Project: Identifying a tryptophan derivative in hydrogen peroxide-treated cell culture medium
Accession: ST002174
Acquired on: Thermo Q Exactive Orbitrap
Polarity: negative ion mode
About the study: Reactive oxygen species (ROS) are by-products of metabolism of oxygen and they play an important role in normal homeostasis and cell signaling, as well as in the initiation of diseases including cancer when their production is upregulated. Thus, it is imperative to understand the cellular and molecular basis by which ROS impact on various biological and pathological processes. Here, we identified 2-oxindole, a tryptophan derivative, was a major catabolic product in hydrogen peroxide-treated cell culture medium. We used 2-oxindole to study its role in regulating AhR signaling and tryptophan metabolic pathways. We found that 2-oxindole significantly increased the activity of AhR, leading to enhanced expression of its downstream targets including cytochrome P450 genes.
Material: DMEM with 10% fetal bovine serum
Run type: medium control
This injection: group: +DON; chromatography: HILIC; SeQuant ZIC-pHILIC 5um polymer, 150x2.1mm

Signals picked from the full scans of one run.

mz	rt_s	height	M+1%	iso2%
181.014	801	1.1e5	9	-
152.926	801	1.0e5	-	-
137.023	801	3.7e4	-	-
335.158	801	3.1e4	-	-
345.166	801	2.7e4	-	-
91.039	802	6.9e4	-	-
189.040	802	2.5e4	-	-
307.151	803	6.9e4	14	-
136.862	803	2.3e4	-	-
84.008	805	1.8e5	-	-
175.035	805	5.5e4	16	23
357.000	805	5.5e4	-	-
179.049	805	5.2e4	-	-
528.076	805	4.1e4	-	-
132.029	805	3.8e4	-	-
203.056	805	3.6e4	-	-
337.000	805	3.3e4	-	-
452.080	805	2.7e4	-	-
136.043	805	2.5e4	-	-
428.091	806	2.3e5	18	-
425.081	806	1.7e5	42	7
429.088	806	1.2e5	-	-
431.095	806	5.3e4	-	-
315.166	806	2.7e4	-	-
427.088	808	6.0e4	-	-
80.964	809	1.0e5	-	-
532.083	809	3.4e4	-	-
179.019	809	3.3e4	-	-
402.995	809	3.2e4	-	-
456.087	809	2.9e4	-	-
275.089	809	2.7e4	-	-
440.133	810	2.6e5	18	-
219.562	810	7.3e4	30	-
241.012	810	6.5e4	-	-
373.076	810	3.4e4	-	-
377.084	810	2.7e4	-	-
136.862	810	2.5e4	-	-
368.060	810	2.4e4	31	-
221.800	810	2.4e4	-	-
223.798	810	2.4e4	-	-
372.067	810	2.2e4	-	-
80.964	813	8.8e4	-	-
94.963	813	4.8e4	-	-
196.928	813	4.7e4	-	-
96.951	813	4.6e4	-	-
94.997	813	4.6e4	-	-
96.986	813	4.4e4	-	-
98.966	814	1.5e5	-	-
235.953	814	7.3e4	-	-
91.039	814	7.2e4	-	-
238.910	814	3.5e4	-	-
96.985	816	4.6e4	-	-
208.934	818	5.9e4	-	-
176.941	818	3.7e4	-	-
210.931	818	2.5e4	-	-
261.073	820	4.2e4	-	-
205.972	820	3.5e4	-	-
118.951	821	7.3e4	-	-
91.039	821	5.9e4	-	-
232.924	821	3.9e4	-	-
180.951	821	3.6e4	-	-
125.023	821	2.3e4	-	-
194.939	821	2.2e4	-	-
154.946	822	7.5e4	-	-
158.943	822	7.4e4	-	-
152.985	822	5.3e4	-	-
94.963	823	4.9e4	-	-
192.919	823	4.2e4	-	-
174.954	823	2.9e4	-	-
224.916	823	2.7e4	-	-
136.961	825	5.8e4	-	-
293.101	826	8.9e4	-	-
196.928	826	5.6e4	-	-
341.077	826	2.9e4	23	-
338.067	826	2.3e4	-	-
260.892	826	2.2e4	-	-
343.083	827	1.2e5	-	-
271.057	827	3.1e4	-	-
289.068	829	1.5e5	10	-
149.008	830	2.1e5	-	-
194.905	831	1.0e5	-	-
116.927	831	6.7e4	-	-
118.917	831	3.0e4	-	-
387.036	831	2.5e4	-	-
80.964	833	8.9e4	-	-
91.039	833	6.8e4	-	-
118.998	833	3.9e4	-	-
196.894	833	3.0e4	-	-
122.967	833	2.6e4	-	-
96.941	834	9.4e4	-	-
96.985	834	4.3e4	-	-
96.950	835	2.4e4	-	-
96.977	837	8.2e4	-	-
271.925	838	7.2e4	-	-
216.909	839	2.0e5	-	-
107.035	839	1.0e5	-	-
426.880	839	3.8e4	-	-
96.942	842	1.2e5	-	-
308.581	845	1.1e5	-	-
614.157	845	7.8e4	-	-
